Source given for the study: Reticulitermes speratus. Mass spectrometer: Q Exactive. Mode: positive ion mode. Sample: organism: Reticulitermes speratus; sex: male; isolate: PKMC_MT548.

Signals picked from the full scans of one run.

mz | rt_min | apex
432.2804 | 33.76 | 2.6e4
411.2508 | 33.76 | 2.1e4
408.0508 | 33.76 | 2.1e4
810.6453 | 33.80 | 4.7e4
687.2021 | 33.80 | 2.6e4
536.5042 | 33.80 | 2.5e4
749.4968 | 33.80 | 2.3e4
306.8939 | 33.80 | 2.2e4
728.5186 | 33.83 | 3.9e4
658.5271 | 33.86 | 3.7e4
894.6072 | 33.86 | 2.8e4
832.2411 | 33.90 | 3.4e4
455.4092 | 33.90 | 2.3e4
328.0815 | 33.90 | 2.2e4
794.5680 | 33.94 | 6.6e4
331.9739 | 33.94 | 4.5e4
517.4254 | 33.94 | 3.0e4
320.2068 | 33.94 | 3.0e4
447.2305 | 33.94 | 2.8e4
422.1033 | 33.94 | 2.7e4
330.0084 | 33.94 | 2.5e4
312.9430 | 33.94 | 2.5e4
878.4608 | 33.94 | 2.4e4
848.4738 | 33.97 | 8.4e4
818.4509 | 33.97 | 7.8e4
304.2299 | 33.97 | 5.9e4
601.5196 | 33.97 | 5.4e4
499.2054 | 33.97 | 4.0e4
243.0426 | 33.97 | 3.9e4
880.4188 | 33.97 | 3.9e4
841.4587 | 33.97 | 3.6e4
817.4004 | 33.97 | 2.8e4
289.9898 | 33.97 | 2.8e4
234.9565 | 33.97 | 2.3e4
230.2478 | 33.97 | 2.2e4
231.1592 | 33.97 | 2.1e4
870.4639 | 34.01 | 3.5e4
550.6291 | 34.04 | 7.8e4
638.5361 | 34.04 | 7.1e4
518.4934 | 34.04 | 5.9e4
769.5592 | 34.04 | 5.4e4
433.2144 | 34.04 | 3.5e4
377.0183 | 34.04 | 2.5e4
906.6070 | 34.07 | 5.2e4
458.4206 | 34.07 | 3.8e4
774.2534 | 34.07 | 3.5e4
386.2537 | 34.07 | 3.0e4
960.5969 | 34.07 | 2.1e4
727.5154 | 34.10 | 7.2e4
916.5699 | 34.10 | 3.7e4
736.5759 | 34.10 | 3.2e4
512.3310 | 34.10 | 2.8e4
749.4978 | 34.10 | 2.4e4
350.0602 | 34.10 | 2.3e4
653.4151 | 34.10 | 2.3e4
782.5564 | 34.13 | 5.6e4
726.5438 | 34.13 | 4.4e4
526.4319 | 34.13 | 4.0e4
733.5238 | 34.13 | 2.6e4
310.8405 | 34.13 | 2.5e4
1194.8194 | 34.16 | 9.1e4
766.5810 | 34.16 | 5.9e4
704.5233 | 34.16 | 3.5e4
226.1590 | 34.16 | 3.2e4
372.8830 | 34.16 | 2.8e4
330.9768 | 34.16 | 2.8e4
628.5516 | 34.23 | 4.2e4
242.9254 | 34.25 | 4.8e4
609.5069 | 34.25 | 3.4e4
776.5439 | 34.25 | 3.4e4
661.5648 | 34.29 | 3.3e4
380.0165 | 34.29 | 3.2e4
468.8055 | 34.29 | 2.5e4
318.1533 | 34.29 | 2.5e4
472.4361 | 34.32 | 7.0e4
535.4343 | 34.32 | 4.1e4
477.3915 | 34.32 | 3.8e4
455.4096 | 34.32 | 3.3e4
380.9487 | 34.32 | 2.8e4
345.9394 | 34.32 | 2.4e4
336.0080 | 34.32 | 2.3e4
766.6196 | 34.35 | 6.6e4
753.5890 | 34.35 | 5.9e4
533.3409 | 34.35 | 5.8e4
589.5556 | 34.35 | 4.9e4
551.4076 | 34.35 | 4.7e4
844.5379 | 34.35 | 4.4e4
493.3657 | 34.35 | 4.0e4
530.4781 | 34.35 | 3.9e4
800.5444 | 34.35 | 3.0e4
697.2276 | 34.35 | 2.4e4
320.2067 | 34.35 | 2.3e4
893.5498 | 34.39 | 5.0e4
304.3079 | 34.39 | 3.0e4
287.0890 | 34.39 | 3.0e4
919.5579 | 34.39 | 2.8e4
378.9778 | 34.39 | 2.5e4
323.9571 | 34.39 | 2.4e4
281.2474 | 34.39 | 2.3e4
539.5233 | 34.42 | 4.9e4
520.5090 | 34.42 | 3.4e4
321.2059 | 34.42 | 3.4e4
227.0162 | 34.42 | 2.2e4
229.1434 | 34.42 | 2.2e4
377.0187 | 34.42 | 2.1e4
752.5203 | 34.45 | 7.6e4
576.4754 | 34.45 | 5.8e4
768.4946 | 34.45 | 5.4e4
702.5371 | 34.45 | 3.1e4
798.6449 | 34.45 | 3.0e4
565.3631 | 34.45 | 2.9e4
388.8571 | 34.45 | 2.8e4
357.9271 | 34.45 | 2.8e4
354.1153 | 34.45 | 2.3e4
226.0122 | 34.45 | 2.2e4
304.3010 | 34.49 | 3.3e4
834.2399 | 34.49 | 2.3e4
335.2216 | 34.49 | 2.2e4
766.5812 | 34.52 | 7.3e4
711.5198 | 34.52 | 5.0e4
570.4580 | 34.52 | 3.9e4
606.4861 | 34.52 | 3.8e4
327.9043 | 34.52 | 3.7e4
422.2901 | 34.52 | 2.8e4
262.0689 | 34.52 | 2.3e4
590.5121 | 34.54 | 3.3e4
250.1186 | 34.54 | 2.1e4
359.9937 | 34.54 | 2.1e4
306.8941 | 34.57 | 2.3e4
695.5467 | 34.60 | 9.0e4
554.5152 | 34.60 | 3.3e4
331.9739 | 34.64 | 3.4e4
270.2792 | 34.64 | 2.2e4
887.5632 | 34.67 | 9.1e4
903.5358 | 34.67 | 8.0e4
686.5575 | 34.67 | 3.5e4
239.1277 | 34.67 | 3.0e4
237.1639 | 34.67 | 2.5e4
898.4672 | 34.67 | 2.4e4
728.6047 | 34.70 | 8.8e4
844.5386 | 34.70 | 8.6e4
850.5550 | 34.70 | 8.3e4
772.5497 | 34.70 | 6.4e4
750.5888 | 34.70 | 6.2e4
919.5596 | 34.70 | 4.9e4
865.5808 | 34.70 | 4.4e4
399.7698 | 34.70 | 4.4e4
880.5390 | 34.70 | 3.8e4
230.1237 | 34.70 | 3.5e4
912.5261 | 34.70 | 3.5e4
373.9630 | 34.70 | 3.0e4
900.7156 | 34.70 | 2.9e4
249.1849 | 34.70 | 2.9e4
274.2740 | 34.70 | 2.8e4
361.9129 | 34.70 | 2.4e4
341.9049 | 34.70 | 2.1e4
882.4951 | 34.74 | 5.3e4
637.4805 | 34.74 | 4.9e4
860.5128 | 34.74 | 4.4e4
760.6440 | 34.74 | 4.3e4
770.6075 | 34.74 | 4.0e4
411.2507 | 34.74 | 2.5e4
246.1700 | 34.78 | 2.8e4
350.3265 | 34.78 | 2.7e4
428.3819 | 34.78 | 2.6e4
556.5298 | 34.78 | 2.1e4
526.4834 | 34.81 | 6.4e4
774.6003 | 34.81 | 3.6e4
245.1747 | 34.81 | 3.0e4
476.3070 | 34.81 | 2.3e4
581.5617 | 34.81 | 2.1e4
653.4153 | 34.84 | 2.8e4
833.2423 | 34.87 | 2.8e4
318.1532 | 34.87 | 2.8e4
295.1495 | 34.87 | 2.5e4
223.0636 | 34.87 | 2.4e4
756.4941 | 34.90 | 8.2e4
741.5257 | 34.90 | 5.3e4
244.1907 | 34.90 | 2.4e4
226.1590 | 34.90 | 2.3e4
722.5931 | 34.94 | 7.7e4
556.4944 | 34.94 | 5.3e4
457.2719 | 34.94 | 5.0e4
577.4236 | 34.94 | 4.7e4
675.5717 | 34.94 | 3.9e4
254.8810 | 34.94 | 3.1e4
394.3529 | 34.94 | 3.0e4
251.0468 | 34.94 | 2.9e4
238.0151 | 34.94 | 2.5e4
672.5421 | 34.97 | 9.1e4
867.5449 | 34.97 | 8.1e4
520.5092 | 34.97 | 7.2e4
533.3411 | 34.97 | 6.3e4
453.2064 | 34.97 | 6.1e4
696.4380 | 34.97 | 6.0e4
817.3986 | 34.97 | 5.6e4
285.9690 | 34.97 | 5.2e4
335.2222 | 34.97 | 5.0e4
531.4415 | 34.97 | 4.6e4
222.1700 | 34.97 | 3.4e4
251.1642 | 34.97 | 3.3e4
249.1546 | 34.97 | 3.2e4
468.8060 | 34.97 | 3.1e4
297.0824 | 34.97 | 3.1e4
902.5699 | 35.01 | 7.3e4
942.5601 | 35.01 | 6.7e4
960.5323 | 35.01 | 5.9e4
970.4854 | 35.01 | 5.7e4
379.2489 | 35.01 | 5.7e4
241.2036 | 35.01 | 5.1e4
420.3191 | 35.01 | 5.1e4
681.2544 | 35.01 | 4.6e4
935.5449 | 35.01 | 4.5e4
343.1644 | 35.01 | 4.3e4
285.2061 | 35.01 | 4.1e4
349.9971 | 35.01 | 3.6e4
511.8295 | 35.05 | 8.6e4
371.1012 | 35.05 | 7.6e4
786.8297 | 35.05 | 6.9e4
401.2621 | 35.05 | 6.8e4
774.5652 | 35.05 | 5.2e4
477.2238 | 35.05 | 4.4e4
306.2632 | 35.05 | 4.0e4
728.6041 | 35.09 | 7.4e4
490.3176 | 35.09 | 7.2e4
565.4228 | 35.09 | 3.5e4
350.3270 | 35.12 | 2.9e4
237.1121 | 35.12 | 2.6e4
813.5463 | 35.15 | 5.7e4
700.5735 | 35.15 | 4.0e4
385.2197 | 35.15 | 3.7e4
322.8681 | 35.15 | 3.1e4
431.2380 | 35.15 | 3.0e4
562.5194 | 35.15 | 2.8e4
271.2268 | 35.15 | 2.5e4
436.3422 | 35.19 | 5.0e4
660.5418 | 35.19 | 4.2e4
226.1590 | 35.19 | 2.5e4
239.1430 | 35.19 | 2.3e4
294.8672 | 35.19 | 2.3e4
789.5508 | 35.19 | 2.2e4
762.5031 | 35.22 | 5.1e4
733.6218 | 35.22 | 4.3e4
283.2253 | 35.22 | 3.0e4
345.1310 | 35.22 | 2.2e4
582.5091 | 35.25 | 9.1e4
778.4780 | 35.25 | 6.8e4
758.6146 | 35.25 | 4.6e4
379.0975 | 35.25 | 3.0e4
354.1152 | 35.25 | 3.0e4
318.9075 | 35.25 | 3.0e4
476.3070 | 35.25 | 2.9e4
359.9936 | 35.25 | 2.8e4
251.0370 | 35.25 | 2.6e4
313.1433 | 35.25 | 2.1e4
304.2298 | 35.29 | 5.7e4
761.2230 | 35.29 | 3.3e4
415.1749 | 35.29 | 2.3e4
687.2020 | 35.32 | 3.0e4
380.0163 | 35.32 | 2.6e4
241.1223 | 35.32 | 2.1e4
302.9337 | 35.32 | 2.1e4
276.1209 | 35.35 | 2.2e4
632.5274 | 35.39 | 7.1e4
675.5794 | 35.39 | 4.6e4
225.1023 | 35.42 | 3.6e4
318.1533 | 35.42 | 3.0e4
458.1618 | 35.46 | 8.9e4
364.9864 | 35.46 | 5.5e4
482.4056 | 35.46 | 5.4e4
572.5257 | 35.46 | 4.9e4
423.7769 | 35.46 | 4.9e4
428.3820 | 35.46 | 3.6e4
230.1237 | 35.46 | 3.1e4
270.2792 | 35.46 | 3.0e4
251.1641 | 35.46 | 2.9e4
233.1534 | 35.46 | 2.2e4
603.4391 | 35.50 | 8.5e4
941.4830 | 35.50 | 8.4e4
360.9905 | 35.50 | 8.0e4
802.4707 | 35.50 | 7.6e4
888.4513 | 35.50 | 7.3e4
707.4876 | 35.50 | 7.2e4
776.5385 | 35.50 | 6.9e4
384.3471 | 35.50 | 6.8e4
241.2037 | 35.50 | 5.4e4
860.5249 | 35.50 | 5.3e4
520.3333 | 35.50 | 5.2e4
659.2725 | 35.50 | 4.8e4
348.0709 | 35.50 | 3.3e4
235.1904 | 35.50 | 3.1e4
388.3420 | 35.50 | 2.8e4
223.0636 | 35.50 | 2.3e4
269.2473 | 35.50 | 2.2e4
679.3354 | 35.54 | 8.4e4
609.5288 | 35.54 | 8.0e4
540.5354 | 35.54 | 7.6e4
884.4364 | 35.54 | 6.9e4
874.5765 | 35.54 | 6.5e4
697.2282 | 35.54 | 5.0e4
499.2052 | 35.54 | 4.9e4
446.1207 | 35.54 | 4.7e4
391.7541 | 35.54 | 4.7e4
357.3000 | 35.54 | 4.6e4
238.0638 | 35.54 | 4.5e4
273.1848 | 35.54 | 4.5e4
433.2141 | 35.54 | 4.4e4
872.5434 | 35.54 | 4.2e4
321.2465 | 35.54 | 3.8e4
306.2630 | 35.54 | 3.8e4
243.0425 | 35.54 | 3.2e4
447.2304 | 35.54 | 2.7e4
475.2619 | 35.54 | 2.6e4
934.4501 | 35.58 | 7.0e4
515.1792 | 35.58 | 6.3e4
856.5050 | 35.58 | 5.9e4
411.2514 | 35.58 | 3.5e4
687.5816 | 35.61 | 5.7e4
575.4910 | 35.61 | 2.1e4
678.5668 | 35.64 | 6.5e4
812.6606 | 35.64 | 4.6e4
226.1590 | 35.64 | 2.1e4
613.4806 | 35.68 | 3.8e4
641.4216 | 35.68 | 3.4e4
792.5658 | 35.68 | 3.3e4
570.5096 | 35.68 | 3.0e4
740.4648 | 35.68 | 3.0e4
447.1178 | 35.68 | 2.4e4
564.5355 | 35.71 | 8.8e4
242.0348 | 35.71 | 4.0e4
761.2222 | 35.71 | 2.7e4
764.6053 | 35.71 | 2.5e4
660.5421 | 35.75 | 5.4e4
675.5801 | 35.75 | 4.7e4
533.8426 | 35.75 | 2.9e4
742.6201 | 35.75 | 2.6e4
868.6288 | 35.78 | 8.5e4
757.6225 | 35.78 | 8.5e4
728.5598 | 35.78 | 7.9e4
672.5413 | 35.78 | 5.8e4
304.2299 | 35.78 | 5.4e4
873.5836 | 35.78 | 5.2e4
889.5560 | 35.78 | 4.6e4
436.3423 | 35.78 | 3.9e4
693.4705 | 35.78 | 2.5e4
676.5871 | 35.81 | 5.8e4
658.5411 | 35.81 | 4.1e4
679.4706 | 35.81 | 3.7e4
537.3949 | 35.85 | 8.2e4
720.5907 | 35.85 | 3.5e4
614.1812 | 35.85 | 2.1e4
240.9301 | 35.85 | 2.1e4
515.4128 | 35.88 | 7.1e4
792.4919 | 35.88 | 3.0e4
617.4547 | 35.88 | 2.6e4
249.1848 | 35.88 | 2.2e4
770.5110 | 35.91 | 7.9e4
714.5436 | 35.91 | 5.6e4
596.5256 | 35.91 | 4.2e4
770.5700 | 35.91 | 3.6e4
366.8661 | 35.91 | 3.1e4
337.1963 | 35.91 | 2.2e4
355.2844 | 35.95 | 2.4e4
239.1640 | 35.95 | 2.1e4
739.5731 | 35.98 | 3.2e4
708.4889 | 35.98 | 2.5e4
348.9220 | 35.98 | 2.1e4
691.5126 | 36.01 | 4.0e4
304.2336 | 36.01 | 3.9e4
255.9440 | 36.01 | 2.2e4
564.5354 | 36.05 | 9.1e4
242.9254 | 36.05 | 5.2e4
266.9380 | 36.05 | 3.4e4
746.6064 | 36.05 | 3.0e4
729.5642 | 36.05 | 2.5e4
290.9126 | 36.08 | 3.2e4
512.3308 | 36.08 | 3.0e4
747.6091 | 36.08 | 2.6e4
274.1588 | 36.08 | 2.2e4
617.5143 | 36.11 | 3.6e4
813.5472 | 36.11 | 3.2e4
310.8407 | 36.11 | 2.5e4
662.5722 | 36.11 | 2.5e4
337.2731 | 36.11 | 2.5e4
224.9562 | 36.11 | 2.3e4
282.9049 | 36.11 | 2.1e4
357.9273 | 36.11 | 2.1e4
220.9346 | 36.14 | 6.6e4
546.5247 | 36.14 | 3.8e4
274.9386 | 36.14 | 2.3e4
774.5660 | 36.14 | 2.2e4
316.0017 | 36.17 | 4.2e4
252.8823 | 36.17 | 4.0e4
388.8572 | 36.17 | 3.2e4
599.5022 | 36.17 | 2.8e4
304.2716 | 36.17 | 2.5e4
318.2275 | 36.17 | 2.4e4
502.4834 | 36.20 | 5.7e4
1148.3263 | 36.20 | 4.0e4
1146.3285 | 36.20 | 3.0e4
